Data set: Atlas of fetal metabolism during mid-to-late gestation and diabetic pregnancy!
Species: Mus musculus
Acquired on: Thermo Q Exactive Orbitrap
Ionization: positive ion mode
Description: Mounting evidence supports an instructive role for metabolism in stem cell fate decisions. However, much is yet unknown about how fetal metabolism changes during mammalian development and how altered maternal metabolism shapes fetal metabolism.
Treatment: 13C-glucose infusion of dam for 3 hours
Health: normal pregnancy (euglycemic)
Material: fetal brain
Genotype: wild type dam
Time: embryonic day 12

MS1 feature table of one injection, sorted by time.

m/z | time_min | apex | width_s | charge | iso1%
321.911 | 20.93 | 6.7e3 | 170 | - | -
258.927 | 20.93 | 6.6e3 | 146 | - | -
142.947 | 20.99 | 2.3e4 | 177 | - | -
340.914 | 20.99 | 1.8e4 | 166 | - | -
188.941 | 20.99 | 8.6e3 | 156 | - | -
384.903 | 20.99 | 6.9e3 | 132 | - | -
423.181 | 20.99 | 6.9e3 | 122 | - | -
264.932 | 20.99 | 5.5e3 | 139 | - | -
284.195 | 20.99 | 4.9e3 | 35 | - | -
227.199 | 20.99 | 4.2e3 | 59 | - | -
228.950 | 21.05 | 1.0e4 | 160 | - | -
201.972 | 21.05 | 7.1e3 | 139 | - | -
200.950 | 21.05 | 6.4e3 | 136 | - | -
375.923 | 21.05 | 5.5e3 | 45 | - | -
219.982 | 21.10 | 3.6e4 | 163 | - | -
296.924 | 21.10 | 2.6e4 | 169 | - | -
178.968 | 21.10 | 1.6e4 | 153 | - | -
362.896 | 21.10 | 1.1e4 | 156 | - | -
278.926 | 21.10 | 6.6e3 | 132 | - | -
382.198 | 21.10 | 6.4e3 | 122 | - | -
452.878 | 21.10 | 5.0e3 | 112 | - | -
162.070 | 21.16 | 1.0e4 | 218 | - | -
205.117 | 21.16 | 5.4e3 | 149 | - | -
140.971 | 21.22 | 3.1e4 | 163 | - | -
196.966 | 21.22 | 1.3e4 | 163 | - | -
263.959 | 21.22 | 4.4e3 | 25 | - | -
239.931 | 21.22 | 4.4e3 | 56 | - | -
212.104 | 21.28 | 4.9e4 | 130 | - | -
145.018 | 21.28 | 2.1e4 | 259 | - | -
298.920 | 21.28 | 5.3e3 | 136 | - | -
239.148 | 21.33 | 6.3e3 | 129 | - | -
251.977 | 21.39 | 2.1e4 | 176 | - | -
212.014 | 21.39 | 1.4e4 | 42 | - | -
359.920 | 21.39 | 1.1e4 | 156 | - | -
223.953 | 21.39 | 8.2e3 | 149 | - | -
257.966 | 21.39 | 6.9e3 | 146 | - | -
140.021 | 21.39 | 6.0e3 | 160 | - | -
308.089 | 21.39 | 5.2e3 | 150 | - | -
198.111 | 21.39 | 5.2e3 | 180 | - | -
154.086 | 21.39 | 4.8e3 | 42 | - | -
335.156 | 21.39 | 4.7e3 | 38 | - | -
116.107 | 21.39 | 4.5e3 | 86 | - | -
232.117 | 21.39 | 4.2e3 | 49 | - | -
371.313 | 21.39 | 3.9e3 | 28 | - | -
216.047 | 21.45 | 9.3e3 | 156 | - | -
352.969 | 21.45 | 4.4e3 | 42 | - | -
212.063 | 21.51 | 5.0e4 | 18 | - | -
212.138 | 21.51 | 6.5e3 | 56 | - | -
206.138 | 21.51 | 4.8e3 | 108 | - | -
176.127 | 21.51 | 4.7e3 | 35 | - | -
354.034 | 21.51 | 4.6e3 | 45 | - | -
163.029 | 21.56 | 2.1e4 | 215 | - | -
212.051 | 21.56 | 1.3e4 | 98 | - | -
129.090 | 21.56 | 6.7e3 | 194 | - | -
297.958 | 21.63 | 2.9e4 | 180 | - | -
277.956 | 21.63 | 1.1e4 | 176 | - | -
268.102 | 21.63 | 5.8e3 | 107 | - | -
211.168 | 21.63 | 4.5e3 | 108 | - | -
226.096 | 21.63 | 4.1e3 | 28 | - | -
212.059 | 21.69 | 5.9e4 | 58 | - | -
247.982 | 21.69 | 1.8e4 | 153 | - | -
212.115 | 21.69 | 1.5e4 | 28 | - | -
217.949 | 21.69 | 8.1e3 | 142 | - | -
256.982 | 21.69 | 6.7e3 | 136 | - | -
224.940 | 21.69 | 5.0e3 | 122 | - | -
118.082 | 21.69 | 3.9e3 | 42 | - | -
156.002 | 21.74 | 1.3e4 | 149 | - | -
174.013 | 21.74 | 8.4e3 | 146 | - | -
222.945 | 21.74 | 8.2e3 | 153 | - | -
306.927 | 21.74 | 6.0e3 | 139 | - | -
331.000 | 21.74 | 4.2e3 | 24 | - | -
400.880 | 21.74 | 3.8e3 | 35 | - | -
274.942 | 21.80 | 1.8e4 | 169 | - | -
300.922 | 21.80 | 1.2e4 | 163 | - | -
167.046 | 21.80 | 1.2e4 | 225 | - | -
538.836 | 21.80 | 4.7e3 | 63 | - | -
175.107 | 21.80 | 3.8e3 | 24 | - | -
212.131 | 21.86 | 3.4e4 | 31 | - | -
325.959 | 21.86 | 9.6e3 | 146 | - | -
218.983 | 21.86 | 6.4e3 | 142 | - | -
188.024 | 21.86 | 5.9e3 | 79 | - | -
277.972 | 21.86 | 5.7e3 | 128 | - | -
171.087 | 21.86 | 5.2e3 | 45 | - | -
106.971 | 21.86 | 5.0e3 | 156 | - | -
101.060 | 21.86 | 4.5e3 | 41 | - | -
250.993 | 21.92 | 3.3e4 | 170 | - | -
142.005 | 21.92 | 2.6e4 | 160 | - | -
269.003 | 21.92 | 1.3e4 | 159 | - | -
203.993 | 21.92 | 1.2e4 | 156 | - | -
337.939 | 21.92 | 1.1e4 | 146 | - | -
437.896 | 21.92 | 7.4e3 | 142 | - | -
419.913 | 21.92 | 5.8e3 | 121 | - | -
280.982 | 21.92 | 5.1e3 | 139 | - | -
263.959 | 21.92 | 4.8e3 | 44 | - | -
171.120 | 21.92 | 4.7e3 | 132 | - | -
260.942 | 21.92 | 4.7e3 | 55 | - | -
275.955 | 21.92 | 4.4e3 | 48 | - | -
195.982 | 21.98 | 3.6e4 | 163 | - | -
212.179 | 21.98 | 1.1e4 | 24 | - | -
294.024 | 21.98 | 6.3e3 | 142 | - | -
375.923 | 21.98 | 5.6e3 | 58 | - | -
536.162 | 21.98 | 5.2e3 | 62 | - | -
191.027 | 21.98 | 5.0e3 | 72 | - | -
213.064 | 21.98 | 4.6e3 | 35 | - | -
314.177 | 21.98 | 4.3e3 | 35 | - | -
122.096 | 21.98 | 4.3e3 | 72 | - | -
198.148 | 21.98 | 3.9e3 | 58 | - | -
197.016 | 22.03 | 7.8e4 | 176 | - | -
233.966 | 22.03 | 1.7e4 | 170 | - | -
203.006 | 22.03 | 1.1e4 | 153 | - | -
245.019 | 22.03 | 9.6e3 | 156 | - | -
259.961 | 22.03 | 8.0e3 | 142 | - | -
100.024 | 22.03 | 7.0e3 | 163 | - | -
186.035 | 22.03 | 5.0e3 | 72 | - | -
223.979 | 22.03 | 4.9e3 | 38 | - | -
212.010 | 22.09 | 2.1e4 | 52 | - | -
212.117 | 22.09 | 1.2e4 | 41 | - | -
260.996 | 22.09 | 1.0e4 | 149 | - | -
437.922 | 22.09 | 6.3e3 | 142 | - | -
116.002 | 22.09 | 6.1e3 | 167 | - | -
99.055 | 22.09 | 4.8e3 | 41 | - | -
121.018 | 22.15 | 2.7e4 | 215 | - | -
120.023 | 22.15 | 1.7e4 | 211 | - | -
274.958 | 22.15 | 7.2e3 | 139 | - | -
155.989 | 22.15 | 6.6e3 | 156 | - | -
206.138 | 22.15 | 4.3e3 | 34 | - | -
180.044 | 22.20 | 2.8e4 | 207 | - | -
199.995 | 22.20 | 2.5e4 | 156 | - | -
125.019 | 22.20 | 8.9e3 | 177 | - | -
219.970 | 22.20 | 8.8e3 | 153 | - | -
294.054 | 22.20 | 6.4e3 | 146 | - | -
180.086 | 22.20 | 6.2e3 | 174 | - | -
239.148 | 22.20 | 6.1e3 | 17 | - | -
453.900 | 22.20 | 6.0e3 | 114 | - | -
223.049 | 22.20 | 5.7e3 | 170 | - | -
84.045 | 22.20 | 5.4e3 | 201 | - | -
184.056 | 22.20 | 4.8e3 | 48 | - | -
338.892 | 22.20 | 4.6e3 | 24 | - | -
175.989 | 22.20 | 4.3e3 | 24 | - | -
226.096 | 22.20 | 4.0e3 | 38 | - | -
198.000 | 22.26 | 3.4e4 | 183 | - | -
173.016 | 22.26 | 2.8e4 | 156 | - | -
174.000 | 22.26 | 2.7e4 | 167 | - | -
282.924 | 22.26 | 6.9e3 | 132 | - | -
281.969 | 22.26 | 6.6e3 | 142 | - | -
217.006 | 22.26 | 5.6e3 | 114 | - | -
164.066 | 22.32 | 1.5e5 | 211 | 1 | 12
119.039 | 22.32 | 1.3e5 | 208 | - | -
162.045 | 22.32 | 1.2e4 | 235 | - | -
157.028 | 22.32 | 1.2e4 | 184 | - | -
95.040 | 22.32 | 1.2e4 | 170 | - | -
143.048 | 22.32 | 1.0e4 | 194 | - | -
360.900 | 22.32 | 6.6e3 | 132 | - | -
271.089 | 22.32 | 5.9e3 | 139 | - | -
183.097 | 22.32 | 5.0e3 | 142 | - | -
371.313 | 22.32 | 4.8e3 | 41 | - | -
174.075 | 22.32 | 4.8e3 | 38 | - | -
331.000 | 22.32 | 4.2e3 | 27 | - | -
273.958 | 22.37 | 5.8e4 | 169 | - | -
137.983 | 22.37 | 3.8e4 | 163 | - | -
97.991 | 22.37 | 3.7e4 | 190 | - | -
274.992 | 22.37 | 2.6e4 | 176 | - | -
140.996 | 22.37 | 1.6e4 | 208 | - | -
282.971 | 22.37 | 1.6e4 | 152 | - | -
168.043 | 22.37 | 1.5e4 | 208 | - | -
215.972 | 22.37 | 1.5e4 | 153 | - | -
199.979 | 22.37 | 1.1e4 | 160 | - | -
180.002 | 22.37 | 1.1e4 | 146 | - | -
403.936 | 22.37 | 9.2e3 | 146 | - | -
118.005 | 22.37 | 6.5e3 | 142 | - | -
138.070 | 22.37 | 5.4e3 | 97 | - | -
164.024 | 22.37 | 5.0e3 | 48 | - | -
84.081 | 22.37 | 4.5e3 | 27 | - | -
161.049 | 22.37 | 4.4e3 | 69 | - | -
182.023 | 22.43 | 5.7e4 | 215 | - | -
212.053 | 22.43 | 1.3e4 | 24 | - | -
139.029 | 22.43 | 1.3e4 | 174 | - | -
214.938 | 22.43 | 4.8e3 | 27 | - | -
124.043 | 22.43 | 4.7e3 | 17 | - | -
137.024 | 22.43 | 4.4e3 | 37 | - | -
227.061 | 22.43 | 4.3e3 | 65 | - | -
232.117 | 22.43 | 4.2e3 | 41 | - | -
197.008 | 22.49 | 1.7e4 | 142 | - | -
143.030 | 22.49 | 8.9e3 | 201 | - | -
155.981 | 22.49 | 4.7e3 | 17 | - | -
189.122 | 22.49 | 4.6e3 | 45 | - | -
141.050 | 22.54 | 6.3e4 | 194 | 1 | 13
312.999 | 22.54 | 7.6e3 | 149 | - | -
159.007 | 22.54 | 6.9e3 | 177 | - | -
108.081 | 22.54 | 5.2e3 | 125 | - | -
139.017 | 22.60 | 1.3e5 | 190 | - | -
166.045 | 22.60 | 1.0e5 | 219 | - | -
135.066 | 22.60 | 4.2e4 | 231 | - | -
239.963 | 22.60 | 1.5e4 | 142 | - | -
124.041 | 22.60 | 1.3e4 | 180 | - | -
260.911 | 22.60 | 8.2e3 | 135 | - | -
304.935 | 22.60 | 8.1e3 | 135 | - | -
261.944 | 22.60 | 7.8e3 | 153 | - | -
267.975 | 22.60 | 6.2e3 | 142 | - | -
304.953 | 22.60 | 5.6e3 | 90 | - | -
118.050 | 22.60 | 4.9e3 | 44 | - | -
186.943 | 22.66 | 5.7e4 | 163 | - | -
122.006 | 22.66 | 5.0e4 | 163 | 1 | 13
120.972 | 22.66 | 4.9e4 | 163 | 1 | 15
202.921 | 22.66 | 3.9e4 | 160 | - | -
162.928 | 22.66 | 3.3e4 | 160 | - | -
274.055 | 22.66 | 3.0e4 | 156 | - | -
275.089 | 22.66 | 2.8e4 | 159 | - | -
203.955 | 22.66 | 2.3e4 | 163 | - | -
163.032 | 22.66 | 2.0e4 | 166 | - | -
136.949 | 22.66 | 1.9e4 | 156 | - | -
291.067 | 22.66 | 1.9e4 | 152 | - | -
125.037 | 22.66 | 1.5e4 | 197 | - | -
96.957 | 22.66 | 1.4e4 | 160 | - | -
223.985 | 22.66 | 1.0e4 | 149 | - | -
165.070 | 22.66 | 8.3e3 | 180 | - | -
219.988 | 22.66 | 7.9e3 | 139 | - | -
240.997 | 22.66 | 6.6e3 | 135 | - | -
161.998 | 22.66 | 5.3e3 | 48 | - | -
128.953 | 22.71 | 9.1e4 | 183 | - | -
226.935 | 22.71 | 2.3e4 | 163 | - | -
290.033 | 22.71 | 1.9e4 | 149 | - | -
195.976 | 22.71 | 1.7e4 | 152 | - | -
212.136 | 22.71 | 1.6e4 | 47 | - | -
212.050 | 22.71 | 1.1e4 | 17 | - | -
198.096 | 22.71 | 9.1e3 | 180 | - | -
340.027 | 22.71 | 8.4e3 | 146 | - | -
212.063 | 22.77 | 7.1e4 | 41 | - | -
212.105 | 22.77 | 6.1e4 | 47 | - | -
212.080 | 22.77 | 3.3e4 | 145 | - | -
212.175 | 22.77 | 2.6e4 | 24 | - | -
212.032 | 22.77 | 2.3e4 | 61 | - | -
126.052 | 22.77 | 1.6e4 | 20 | - | -
173.128 | 22.77 | 1.3e4 | 224 | - | -
202.068 | 22.77 | 1.1e4 | 155 | - | -
399.249 | 22.77 | 1.1e4 | 13 | - | -
304.246 | 22.83 | 5.6e4 | 27 | 1 | 15
256.058 | 22.83 | 5.0e4 | 102 | - | -
332.278 | 22.83 | 4.4e4 | 23 | - | -
351.935 | 22.83 | 3.6e4 | 166 | - | -
374.901 | 22.83 | 2.6e4 | 166 | - | -
346.980 | 22.83 | 2.6e4 | 166 | - | -
418.891 | 22.83 | 2.0e4 | 173 | - | -
394.351 | 22.83 | 2.0e4 | 23 | - | -
249.184 | 22.83 | 1.9e4 | 20 | - | -
177.126 | 22.83 | 1.8e4 | 20 | - | -
438.376 | 22.83 | 1.8e4 | 27 | - | -
348.309 | 22.83 | 1.7e4 | 17 | - | -
335.156 | 22.83 | 1.7e4 | 27 | - | -
166.974 | 22.83 | 1.5e4 | 54 | - | -
241.215 | 22.83 | 1.5e4 | 23 | - | -
452.879 | 22.83 | 1.3e4 | 23 | - | -
243.136 | 22.83 | 1.2e4 | 33 | - | -
284.195 | 22.83 | 1.2e4 | 37 | - | -
293.221 | 22.83 | 1.1e4 | 17 | - | -
190.143 | 22.83 | 1.0e4 | 88 | - | -
380.335 | 22.83 | 9.2e3 | 20 | - | -
111.117 | 22.83 | 8.8e3 | 54 | - | -
179.106 | 22.83 | 8.5e3 | 54 | - | -
340.039 | 22.83 | 7.9e3 | 24 | - | -
149.023 | 22.88 | 1.7e5 | 23 | 1 | 8
290.267 | 22.88 | 1.5e5 | 23 | 1 | 18
447.912 | 22.88 | 1.0e5 | 17 | - | -
432.236 | 22.88 | 1.0e5 | 23 | 1 | 27
278.210 | 22.88 | 9.8e4 | 23 | 1 | 18
449.909 | 22.88 | 8.2e4 | 17 | - | -
430.886 | 22.88 | 7.8e4 | 20 | - | -
212.059 | 22.88 | 7.1e4 | 30 | - | -
432.883 | 22.88 | 6.9e4 | 17 | - | -
415.209 | 22.88 | 6.7e4 | 23 | 1 | 28
445.915 | 22.88 | 5.5e4 | 17 | - | -
272.257 | 22.88 | 5.5e4 | 20 | - | -
428.889 | 22.88 | 4.3e4 | 17 | - | -
258.241 | 22.88 | 4.2e4 | 17 | - | -
295.236 | 22.88 | 4.0e4 | 23 | - | -
315.251 | 22.88 | 3.8e4 | 23 | - | -
406.220 | 22.88 | 3.7e4 | 23 | 1 | 23
451.906 | 22.88 | 3.5e4 | 17 | - | -
258.205 | 22.88 | 3.5e4 | 23 | - | -
300.288 | 22.88 | 3.4e4 | 20 | - | -
288.252 | 22.88 | 3.1e4 | 23 | - | -
318.298 | 22.88 | 3.0e4 | 20 | - | -
244.226 | 22.88 | 3.0e4 | 23 | - | -
434.880 | 22.88 | 2.9e4 | 13 | - | -
231.115 | 22.88 | 2.8e4 | 92 | - | -
381.295 | 22.88 | 2.8e4 | 20 | - | -
353.264 | 22.88 | 2.6e4 | 17 | - | -
297.158 | 22.88 | 2.4e4 | 23 | - | -
261.158 | 22.88 | 2.4e4 | 27 | - | -
222.148 | 22.88 | 2.3e4 | 20 | - | -
267.205 | 22.88 | 2.3e4 | 17 | - | -
212.114 | 22.88 | 2.0e4 | 57 | - | -
545.996 | 22.88 | 1.9e4 | 23 | - | -
227.199 | 22.88 | 1.9e4 | 23 | - | -
299.256 | 22.88 | 1.8e4 | 20 | - | -
316.283 | 22.88 | 1.8e4 | 20 | - | -
306.298 | 22.88 | 1.7e4 | 17 | - | -
378.898 | 22.88 | 1.7e4 | 155 | - | -
166.085 | 22.88 | 1.7e4 | 30 | - | -
350.324 | 22.88 | 1.7e4 | 23 | - | -
376.340 | 22.88 | 1.7e4 | 23 | - | -
91.054 | 22.88 | 1.6e4 | 23 | - | -
283.262 | 22.88 | 1.5e4 | 27 | - | -
240.195 | 22.88 | 1.4e4 | 17 | - | -
122.081 | 22.88 | 1.4e4 | 193 | - | -
286.273 | 22.88 | 1.4e4 | 17 | - | -
408.366 | 22.88 | 1.4e4 | 17 | - | -
232.189 | 22.88 | 1.4e4 | 30 | - | -
246.195 | 22.88 | 1.4e4 | 17 | - | -
251.126 | 22.88 | 1.1e4 | 30 | - | -
287.220 | 22.88 | 1.1e4 | 33 | - | -
482.402 | 22.88 | 1.1e4 | 23 | - | -
331.200 | 22.88 | 1.1e4 | 17 | - | -
221.016 | 22.88 | 1.1e4 | 37 | - | -
239.127 | 22.88 | 1.1e4 | 17 | - | -
209.189 | 22.88 | 1.0e4 | 20 | - | -
316.186 | 22.88 | 1.0e4 | 13 | - | -
298.272 | 22.88 | 9.5e3 | 44 | - | -
311.943 | 22.88 | 8.5e3 | 131 | - | -
212.090 | 22.93 | 1.8e5 | 17 | - | -
158.153 | 22.93 | 8.3e4 | 27 | - | -
212.127 | 22.93 | 7.8e4 | 68 | - | -
200.164 | 22.93 | 5.5e4 | 27 | - | -
330.168 | 22.93 | 4.4e4 | 27 | - | -
214.179 | 22.93 | 3.9e4 | 23 | - | -
256.226 | 22.93 | 2.9e4 | 23 | - | -
211.168 | 22.93 | 2.9e4 | 27 | - | -
680.477 | 22.93 | 2.6e4 | 20 | - | -
423.247 | 22.93 | 2.6e4 | 23 | - | -
330.216 | 22.93 | 2.5e4 | 23 | - | -
224.200 | 22.93 | 2.5e4 | 20 | - | -
214.216 | 22.93 | 2.4e4 | 17 | - | -
212.108 | 22.93 | 2.3e4 | 217 | - | -
216.195 | 22.93 | 2.2e4 | 20 | - | -
375.935 | 22.93 | 2.1e4 | 27 | - | -
219.098 | 22.93 | 2.1e4 | 20 | - | -
313.189 | 22.93 | 2.1e4 | 23 | - | -
198.184 | 22.93 | 2.0e4 | 23 | - | -
226.179 | 22.93 | 1.7e4 | 27 | - | -
262.236 | 22.93 | 1.7e4 | 20 | - | -
336.324 | 22.93 | 1.7e4 | 17 | - | -
310.199 | 22.93 | 1.7e4 | 20 | - | -
255.231 | 22.93 | 1.6e4 | 27 | - | -
328.200 | 22.93 | 1.6e4 | 20 | - | -
251.174 | 22.93 | 1.6e4 | 17 | - | -
193.158 | 22.93 | 1.6e4 | 23 | - | -
174.148 | 22.93 | 1.5e4 | 27 | - | -
370.980 | 22.93 | 1.4e4 | 37 | - | -
242.210 | 22.93 | 1.4e4 | 23 | - | -
257.221 | 22.93 | 1.4e4 | 17 | - | -
230.210 | 22.93 | 1.3e4 | 17 | - | -
388.210 | 22.93 | 1.3e4 | 23 | - | -
201.184 | 22.93 | 1.3e4 | 17 | - | -
400.885 | 22.93 | 1.3e4 | 55 | - | -
270.278 | 22.93 | 1.2e4 | 23 | - | -
373.943 | 22.93 | 1.2e4 | 27 | - | -
296.050 | 22.93 | 1.2e4 | 47 | - | -
253.190 | 22.93 | 1.1e4 | 17 | - | -
223.168 | 22.93 | 1.1e4 | 23 | - | -
225.184 | 22.93 | 1.1e4 | 17 | - | -
146.117 | 22.93 | 1.1e4 | 33 | - | -
268.189 | 22.93 | 1.1e4 | 17 | - | -
318.937 | 22.93 | 1.1e4 | 27 | - | -
147.080 | 22.93 | 1.1e4 | 20 | - | -
292.283 | 22.93 | 1.1e4 | 17 | - | -
236.163 | 22.93 | 9.9e3 | 17 | - | -
264.194 | 22.93 | 9.9e3 | 13 | - | -
265.190 | 22.93 | 8.9e3 | 17 | - | -
196.117 | 22.93 | 8.1e3 | 301 | - | -
400.242 | 22.99 | 2.1e5 | 30 | 1 | 20
338.340 | 22.99 | 1.9e5 | 20 | 1 | 27
249.195 | 22.99 | 1.3e5 | 20 | 1 | 15
238.179 | 22.99 | 1.2e5 | 20 | 1 | 14
256.262 | 22.99 | 1.2e5 | 20 | 1 | 18
383.215 | 22.99 | 1.0e5 | 30 | 1 | 21
117.070 | 22.99 | 9.9e4 | 23 | 1 | 13
250.179 | 22.99 | 9.2e4 | 23 | 1 | 15
236.072 | 22.99 | 8.5e4 | 27 | - | -
405.197 | 22.99 | 5.1e4 | 23 | 1 | 23
200.200 | 22.99 | 4.5e4 | 17 | - | -
210.184 | 22.99 | 4.5e4 | 20 | - | -
172.169 | 22.99 | 4.2e4 | 23 | - | -
283.281 | 22.99 | 3.9e4 | 30 | - | -
220.168 | 22.99 | 3.8e4 | 20 | - | -
186.184 | 22.99 | 3.8e4 | 23 | - | -
370.232 | 22.99 | 3.0e4 | 27 | - | -
227.211 | 22.99 | 2.6e4 | 33 | - | -
242.246 | 22.99 | 2.5e4 | 13 | - | -
353.205 | 22.99 | 2.4e4 | 23 | - | -
225.195 | 22.99 | 2.3e4 | 23 | - | -
284.293 | 22.99 | 2.3e4 | 20 | - | -
355.366 | 22.99 | 2.0e4 | 20 | - | -
194.153 | 22.99 | 2.0e4 | 27 | - | -
241.084 | 22.99 | 1.9e4 | 30 | - | -
299.304 | 22.99 | 1.9e4 | 27 | - | -
162.112 | 22.99 | 1.9e4 | 27 | - | -
165.102 | 22.99 | 1.8e4 | 23 | - | -
144.138 | 22.99 | 1.7e4 | 27 | - | -
161.095 | 22.99 | 1.6e4 | 23 | - | -
336.179 | 22.99 | 1.5e4 | 23 | - | -
